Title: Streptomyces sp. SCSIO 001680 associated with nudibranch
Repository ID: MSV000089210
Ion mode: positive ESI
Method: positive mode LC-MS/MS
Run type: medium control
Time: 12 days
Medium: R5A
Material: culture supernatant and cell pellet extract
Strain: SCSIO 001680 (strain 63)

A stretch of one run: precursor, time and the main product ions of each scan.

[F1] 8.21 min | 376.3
strong (>30%): 376.3
medium (5-30%): 209.2 218.2 275.2 292.2 302.2
weak (<5%): 125.1 210.2

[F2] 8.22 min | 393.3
strong (>30%): 376.3
medium (5-30%): 209.2 292.2 302.2

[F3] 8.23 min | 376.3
strong (>30%): 376.3
medium (5-30%): 209.2 218.2 275.2 292.2 302.2
weak (<5%): 125.1 191.2 210.2 343.2 358.3

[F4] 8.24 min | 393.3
strong (>30%): 376.3
medium (5-30%): 209.2 292.2 302.2

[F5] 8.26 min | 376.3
strong (>30%): 376.3
medium (5-30%): 209.2 218.2 275.2 292.2 293.2 302.2
weak (<5%): 125.1 191.2 210.2 303.2 343.2 358.3 376.5

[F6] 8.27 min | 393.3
strong (>30%): 376.3
medium (5-30%): 209.2 292.2 302.2

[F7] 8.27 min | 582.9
strong (>30%): 395.2 404.3 582.9
weak (<5%): 210.1

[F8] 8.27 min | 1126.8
strong (>30%): 376.3
medium (5-30%): 377.3 751.5
weak (<5%): 394.3

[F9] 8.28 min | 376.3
strong (>30%): 376.3
medium (5-30%): 209.2 218.2 275.2 292.2 293.2 302.2
weak (<5%): 125.1 191.2 210.2 303.2 343.2 358.3 376.5

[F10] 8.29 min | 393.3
strong (>30%): 376.3
medium (5-30%): 209.2 292.2 302.2

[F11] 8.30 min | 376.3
strong (>30%): 376.3
medium (5-30%): 209.2 218.2 275.2 292.2 302.2
weak (<5%): 125.1 191.2 210.2

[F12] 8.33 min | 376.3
strong (>30%): 376.3
medium (5-30%): 209.2 218.2 275.2 292.2 302.2
weak (<5%): 126.1

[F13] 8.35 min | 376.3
strong (>30%): 376.3
medium (5-30%): 209.2 218.2 275.2 292.2 302.2
weak (<5%): 125.1

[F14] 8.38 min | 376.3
strong (>30%): 376.3
medium (5-30%): 209.2 292.2 302.2
weak (<5%): 125.1

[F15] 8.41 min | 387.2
strong (>30%): 175.1 331.1 387.2
medium (5-30%): 83.1 227.1
weak (<5%): 101.1

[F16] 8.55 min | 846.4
strong (>30%): 119.2 135.1 415.2 437.2
medium (5-30%): 147.1 281.2 432.2
weak (<5%): 300.1

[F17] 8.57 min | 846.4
strong (>30%): 119.2 135.1 415.2 437.2
medium (5-30%): 147.1 281.2 432.2
weak (<5%): 107.2

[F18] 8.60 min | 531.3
strong (>30%): 119.2
medium (5-30%): 91.1 116.1 133.1
weak (<5%): 135.1

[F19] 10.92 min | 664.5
strong (>30%): 523.5
medium (5-30%): 95.2 109.2 123.2 268.3 664.5

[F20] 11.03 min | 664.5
strong (>30%): 523.5
medium (5-30%): 81.2 95.2 109.2 123.2 137.2 254.3 664.5

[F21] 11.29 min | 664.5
strong (>30%): 523.5
medium (5-30%): 81.2 95.2 109.2 123.2 137.2 254.3 664.5
weak (<5%): 299.3

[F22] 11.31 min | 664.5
strong (>30%): 523.5
medium (5-30%): 81.2 95.2 97.2 109.2 111.2 123.2 137.2 254.3 299.3 664.5

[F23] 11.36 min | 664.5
strong (>30%): 523.5
medium (5-30%): 81.2 95.2 97.2 109.2 123.2 137.2 254.3 664.5
weak (<5%): 299.3

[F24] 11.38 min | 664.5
strong (>30%): 95.2 523.5 664.5
medium (5-30%): 81.2 109.2 123.2 137.2 254.3
weak (<5%): 299.3

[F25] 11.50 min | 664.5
strong (>30%): 523.5
medium (5-30%): 81.2 95.2 97.2 109.2 123.2 137.2 254.3 664.5
weak (<5%): 67.2 285.3

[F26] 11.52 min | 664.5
strong (>30%): 523.5
medium (5-30%): 81.2 95.2 109.2 123.2 137.2 254.3 664.5
weak (<5%): 299.3

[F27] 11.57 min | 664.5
strong (>30%): 523.5
medium (5-30%): 81.2 95.2 109.2 123.2 137.2 254.3 268.3 664.5
weak (<5%): 299.3

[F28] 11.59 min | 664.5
strong (>30%): 523.5
medium (5-30%): 81.2 95.2 97.2 109.2 123.2 137.2 254.3 664.5
weak (<5%): 299.3

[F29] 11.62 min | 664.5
strong (>30%): 523.5
medium (5-30%): 81.2 95.2 97.2 109.2 111.2 123.2 137.2 268.3 664.5
weak (<5%): 299.3

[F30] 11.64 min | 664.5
strong (>30%): 523.5
medium (5-30%): 81.2 95.2 97.2 109.2 123.2 137.2 254.3 664.5
weak (<5%): 211.2 299.3
